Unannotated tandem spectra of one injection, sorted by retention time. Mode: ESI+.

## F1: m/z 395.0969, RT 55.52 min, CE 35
# m/e intensity
118.957 4
127.038 3
146.896 100
165.016 4
231.097 4
291.055 13
377.194 13

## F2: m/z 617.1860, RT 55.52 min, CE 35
# m/e intensity
273.099 7
289.288 10
293.200 17
364.380 14
376.347 25
391.079 14
396.220 21
399.204 22
406.320 8
411.466 9
423.264 22
424.405 49
436.333 22
438.144 16
441.954 7
443.480 54
501.418 7
526.480 32
530.159 15
532.130 8
535.610 14
536.834 20
560.424 7
572.310 59
574.338 8
600.200 100
601.261 17
602.152 16

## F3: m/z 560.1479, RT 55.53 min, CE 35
# m/e intensity
184.990 11
195.867 14
237.066 10
238.033 9
265.294 10
284.194 28
285.339 11
310.926 100
312.240 86
319.339 14
328.986 10
330.264 19
347.156 39
358.258 12
379.276 13
396.274 13
397.071 18
436.412 15
477.514 14
496.225 10
502.253 15
511.560 19
523.265 25
524.238 24
533.315 21
541.192 19
541.936 27
551.220 15

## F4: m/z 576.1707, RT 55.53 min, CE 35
# m/e intensity
274.940 6
285.221 6
313.114 7
329.001 13
375.739 5
385.925 5
390.984 8
395.118 57
396.099 100
415.168 13
423.172 5
447.344 5
454.259 11
455.824 12
459.781 5
466.282 7
493.242 14
496.105 12
503.407 5
515.454 13
517.226 5
532.600 12
533.225 6
544.419 5
550.302 10
558.056 24
558.982 72
559.616 46

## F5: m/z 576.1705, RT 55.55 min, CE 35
# m/e intensity
395.078 100
557.352 4
558.425 46

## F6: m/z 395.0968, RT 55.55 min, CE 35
# m/e intensity
119.021 4
126.906 3
146.944 100
165.010 5
231.029 4
291.091 13
377.123 12

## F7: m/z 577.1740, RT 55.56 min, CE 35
# m/e intensity
176.945 7
197.202 7
271.081 9
272.899 7
281.247 16
315.135 17
318.375 9
359.290 6
395.145 80
396.122 93
405.320 7
407.249 7
409.305 9
427.492 11
449.266 10
452.758 11
489.323 7
495.007 8
514.173 9
533.285 17
539.016 9
540.992 6
542.888 8
544.260 6
552.926 6
558.696 32
559.461 100
569.137 13

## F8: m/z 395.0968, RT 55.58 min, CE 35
# m/e intensity
118.990 4
126.981 2
146.954 100
164.967 5
231.078 4
291.182 13
377.102 12

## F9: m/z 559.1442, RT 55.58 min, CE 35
# m/e intensity
243.887 16
259.136 22
293.176 18
294.111 23
311.240 100
312.027 55
329.043 25
347.149 16
348.152 30
395.119 23
401.080 13
410.130 13
451.259 14
467.016 12
470.182 15
478.225 21
481.499 13
497.394 15
503.796 13
515.325 40
518.295 15
523.167 14
524.246 23
528.337 22
540.923 73
541.746 51
542.383 74
551.375 32

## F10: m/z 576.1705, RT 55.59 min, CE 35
# m/e intensity
184.822 4
231.068 3
265.300 4
286.751 5
288.305 4
302.302 6
340.891 4
359.083 9
362.795 5
393.135 6
395.010 92
396.109 100
402.189 8
415.177 4
470.539 6
476.967 7
480.468 3
517.254 3
531.091 8
533.602 4
541.267 5
543.258 3
545.519 6
547.259 6
553.242 5
558.254 8
559.224 76
559.829 16

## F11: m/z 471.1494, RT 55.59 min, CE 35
# m/e intensity
147.193 3
164.974 2
205.068 3
242.969 3
270.755 3
289.220 5
303.207 2
327.399 3
333.215 3
339.367 2
343.197 2
350.703 2
353.029 3
377.429 3
389.155 2
401.056 3
407.403 3
413.064 6
425.187 3
427.520 4
434.273 2
435.309 10
448.093 4
452.309 13
453.024 100
453.714 3
454.413 3

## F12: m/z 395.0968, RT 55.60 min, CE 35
# m/e intensity
118.990 5
119.939 3
126.989 4
146.939 100
147.951 69
165.054 4
166.006 2
291.119 6
292.138 16
377.276 6
378.086 17

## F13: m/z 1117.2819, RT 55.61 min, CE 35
# m/e intensity
540.992 29
571.161 40
584.977 28
617.277 100
645.419 16
820.335 57
869.574 33
1067.353 25
1090.332 68

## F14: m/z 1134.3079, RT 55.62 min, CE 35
# m/e intensity
604.364 65
1031.544 54
1116.070 100

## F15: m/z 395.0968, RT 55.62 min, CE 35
# m/e intensity
119.033 4
126.974 4
146.962 100
148.035 66
164.977 3
166.059 2
231.079 3
232.119 3
291.188 7
292.120 13
377.209 5
378.258 16

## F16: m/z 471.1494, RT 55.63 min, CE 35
# m/e intensity
179.151 8
217.046 6
218.091 2
223.162 2
288.927 6
291.143 2
307.310 2
309.095 6
325.113 3
341.321 9
353.220 3
382.058 3
391.280 4
398.995 3
408.380 2
409.349 3
411.253 5
413.034 6
417.511 3
427.172 4
435.020 14
439.377 4
453.124 100
462.417 4

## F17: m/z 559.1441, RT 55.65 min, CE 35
# m/e intensity
235.050 7
237.019 6
265.113 11
271.230 13
283.134 8
291.253 6
293.130 24
311.168 100
329.064 31
347.191 34
349.028 6
365.148 8
379.148 6
395.115 68
408.390 6
414.364 8
425.524 6
427.097 5
455.195 20
459.513 5
466.032 5
476.913 6
478.190 26
493.462 6
505.309 6
515.283 7
523.174 22
541.233 59

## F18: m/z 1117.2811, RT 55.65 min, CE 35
# m/e intensity
341.142 17
617.183 100

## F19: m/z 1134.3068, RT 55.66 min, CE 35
# m/e intensity
936.490 44
957.503 100

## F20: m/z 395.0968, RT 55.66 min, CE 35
# m/e intensity
118.970 5
120.044 3
127.056 3
146.974 100
147.931 71
164.955 4
230.996 2
232.029 3
291.101 5
292.136 13
377.104 4
378.121 18

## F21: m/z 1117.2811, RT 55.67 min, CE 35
# m/e intensity
431.737 19
492.377 23
556.221 16
570.400 22
585.121 12
586.447 19
600.058 20
617.291 31
618.249 100
1012.584 9

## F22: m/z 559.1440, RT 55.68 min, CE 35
# m/e intensity
271.049 10
275.180 8
279.307 8
293.177 45
311.126 100
316.888 12
323.275 16
328.999 12
346.990 15
383.271 11
395.310 18
415.162 14
433.346 9
455.049 14
471.369 15
477.539 35
483.940 10
485.398 8
495.376 24
497.178 29
499.185 17
512.883 27
515.263 18
523.192 26
531.304 15
540.685 68
541.461 28
550.165 14

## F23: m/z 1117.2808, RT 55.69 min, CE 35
# m/e intensity
617.286 100
955.378 29
971.413 21
1041.316 18
1045.094 27
1084.693 18
1088.864 14

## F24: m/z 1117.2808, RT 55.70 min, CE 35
# m/e intensity
600.629 14
617.828 100
835.913 62
851.283 13
920.533 28
985.046 14

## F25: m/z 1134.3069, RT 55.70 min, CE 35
# m/e intensity
451.505 33
514.977 63
543.144 70
586.874 88
675.527 100
813.113 74
1117.252 41

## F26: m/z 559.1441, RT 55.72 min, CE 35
# m/e intensity
219.009 7
243.127 7
265.297 29
278.066 8
285.177 11
291.336 12
293.040 24
311.170 68
329.139 28
349.384 6
365.291 9
371.131 8
377.053 11
379.220 11
393.232 11
395.109 100
444.384 9
455.208 23
461.377 6
485.367 11
486.593 16
494.529 10
499.256 8
513.482 18
523.149 28
531.223 12
539.165 8
541.078 71

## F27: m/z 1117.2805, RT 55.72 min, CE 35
# m/e intensity
341.213 14
419.443 52
450.248 20
600.277 15
617.328 100
618.282 90
738.356 22
870.453 35
955.045 25
959.684 13

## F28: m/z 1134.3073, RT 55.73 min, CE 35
# m/e intensity
474.037 33
978.962 100
1091.563 34
1108.060 46

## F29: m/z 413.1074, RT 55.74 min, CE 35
# m/e intensity
117.040 17
145.028 12
161.048 25
197.164 15
275.257 13
297.352 19
300.934 29
312.120 26
318.123 11
355.354 17
370.378 40
371.380 12
379.363 25
384.054 16
395.360 100
400.186 25

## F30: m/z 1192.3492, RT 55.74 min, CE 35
# m/e intensity
898.110 100

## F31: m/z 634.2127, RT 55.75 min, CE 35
# m/e intensity
270.906 13
288.954 5
291.109 13
309.236 3
395.135 2
434.798 4
452.095 18
453.046 100
589.418 3
615.217 8
615.822 20
616.597 85

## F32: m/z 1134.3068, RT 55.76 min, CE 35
# m/e intensity
936.359 100
946.167 37
1116.395 48

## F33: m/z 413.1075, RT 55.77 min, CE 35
# m/e intensity
158.127 4
164.907 5
189.019 5
191.134 4
211.171 5
310.736 3
312.231 24
319.314 15
327.333 17
353.391 17
355.388 5
367.261 9
369.056 8
371.781 5
377.403 12
382.104 5
394.446 100
395.343 61

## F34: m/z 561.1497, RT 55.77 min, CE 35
# m/e intensity
244.053 7
254.007 6
271.138 13
309.323 8
310.673 14
350.128 8
361.260 8
363.306 20
368.111 13
395.145 100
397.034 35
399.306 22
442.279 7
456.822 18
465.174 7
495.031 11
500.119 10
501.283 10
516.992 23
519.582 8
520.290 10
525.429 17
533.356 7
542.418 22
543.279 84
544.604 7
547.054 15
551.173 18

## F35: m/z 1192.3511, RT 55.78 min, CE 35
# m/e intensity
1105.885 79
1174.364 100

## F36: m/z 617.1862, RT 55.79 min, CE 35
# m/e intensity
283.256 6
295.051 27
313.070 9
347.401 9
369.105 10
385.263 10
391.424 6
395.042 10
396.292 10
397.310 17
423.377 100
437.473 11
448.431 5
453.117 24
455.421 9
465.476 11
482.147 10
515.023 8
527.700 6
534.812 18
551.208 11
566.175 11
571.302 16
572.958 6
573.613 7
589.454 10
592.369 19
599.146 85

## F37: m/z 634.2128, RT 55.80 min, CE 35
# m/e intensity
270.974 9
291.153 15
308.905 5
434.651 4
439.129 2
451.273 3
452.280 9
452.940 100
615.271 17
616.460 72

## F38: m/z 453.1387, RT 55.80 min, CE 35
# m/e intensity
146.973 100
165.031 7
187.016 5
231.082 6
255.028 7
271.011 6
289.008 5
291.130 72
309.089 15
351.135 10
417.210 5
434.983 14

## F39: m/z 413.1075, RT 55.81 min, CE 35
# m/e intensity
169.980 6
172.912 11
237.297 13
240.207 7
241.213 7
246.182 11
259.255 8
269.187 13
273.289 7
279.176 7
294.062 9
299.208 9
311.212 25
335.179 26
341.221 15
349.092 8
366.338 16
369.369 8
370.152 17
371.414 18
380.461 7
384.345 7
394.323 100
395.221 73

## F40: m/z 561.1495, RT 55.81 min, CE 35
# m/e intensity
207.227 11
215.062 9
257.158 10
260.929 7
265.090 7
270.932 21
272.294 11
331.260 14
359.163 9
387.080 9
395.050 61
396.269 11
397.222 15
403.411 9
407.046 8
429.063 17
456.166 16
470.017 10
475.762 12
507.293 8
510.938 7
516.165 16
517.389 18
519.277 23
529.271 7
533.424 8
541.979 25
543.214 100

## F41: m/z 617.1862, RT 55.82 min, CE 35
# m/e intensity
303.156 7
345.175 5
383.011 6
395.167 10
423.328 55
435.072 19
436.495 8
437.307 22
441.126 12
447.310 7
451.127 24
452.289 8
453.128 8
458.409 6
469.119 33
533.611 12
554.256 9
555.439 14
559.207 5
570.322 9
571.460 16
572.536 8
573.506 28
581.274 36
585.082 12
590.271 11
596.947 10
599.255 100

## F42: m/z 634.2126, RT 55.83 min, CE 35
# m/e intensity
270.984 7
289.000 4
291.058 16
395.025 3
434.722 5
452.323 27
453.118 100
589.377 3
615.379 19
616.350 85

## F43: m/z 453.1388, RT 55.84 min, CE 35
# m/e intensity
147.011 100
164.965 7
187.022 4
231.127 5
255.036 5
271.007 7
273.130 2
289.060 7
291.112 73
309.041 21
351.198 9
417.092 6
435.277 12

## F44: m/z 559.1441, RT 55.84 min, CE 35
# m/e intensity
178.821 5
248.059 9
263.296 5
270.984 7
310.998 6
313.072 19
349.418 10
357.293 9
369.288 7
381.422 12
395.072 88
395.871 43
473.470 17
486.341 20
493.319 5
501.245 14
511.530 11
517.406 21
529.104 14
533.297 5
534.730 10
539.100 19
542.093 12
543.204 100
544.281 6
545.590 6
546.936 6
552.456 8

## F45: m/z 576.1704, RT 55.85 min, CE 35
# m/e intensity
255.150 5
323.128 4
332.203 3
381.209 2
394.996 100
396.062 33
397.175 32
405.145 8
413.985 17
453.159 4
465.245 3
474.062 6
487.155 22
496.114 82
510.852 2
535.026 7
553.082 7
556.417 3
559.345 12
560.448 50
569.475 4

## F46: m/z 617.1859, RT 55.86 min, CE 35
# m/e intensity
194.049 6
238.297 11
289.240 11
302.977 11
355.308 7
391.254 8
397.168 19
404.983 15
423.321 53
435.066 10
437.094 11
449.278 19
451.342 15
481.319 6
493.156 6
503.494 8
514.883 18
531.233 16
537.109 7
548.427 23
555.160 19
570.939 21
573.418 69
581.463 17
585.381 11
589.362 13
590.628 7
599.237 100

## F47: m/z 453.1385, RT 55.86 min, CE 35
# m/e intensity
146.955 100
165.048 7
187.058 3
231.047 6
255.102 8
271.088 7
272.965 2
289.049 4
291.087 71
308.979 15
351.127 7
399.042 3
417.181 6
435.006 22

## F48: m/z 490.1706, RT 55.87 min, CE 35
# m/e intensity
146.961 49
176.910 2
271.113 44
272.149 100
308.168 11
309.025 67
342.268 16
343.244 10
471.340 3
472.180 12
473.245 25

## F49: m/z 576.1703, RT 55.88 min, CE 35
# m/e intensity
359.305 3
395.060 100
396.059 17
397.073 29
405.070 12
414.137 18
432.884 5
453.405 3
465.125 3
474.189 6
487.063 14
496.169 71
534.960 7
535.741 3
553.185 7
556.202 2
559.287 10
560.089 13
560.689 39

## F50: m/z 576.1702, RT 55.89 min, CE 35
# m/e intensity
395.019 100
557.693 10
558.531 38

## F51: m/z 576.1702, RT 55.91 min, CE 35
# m/e intensity
254.908 2
395.085 100
396.057 13
397.128 21
404.487 2
405.164 5
414.089 10
433.126 3
455.128 2
487.154 15
496.169 54
536.438 2
543.217 2
553.061 7
556.105 2
559.828 26
560.744 43

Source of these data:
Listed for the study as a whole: Petroselinum crispum, blank sample
Instrument: LTQ-FT (Thermo Fisher Scientific)
This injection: cultivar: Paramount; organism: Petroselinum crispum; tissue: shoot
Project: LC-MS analysis of parsley
Repository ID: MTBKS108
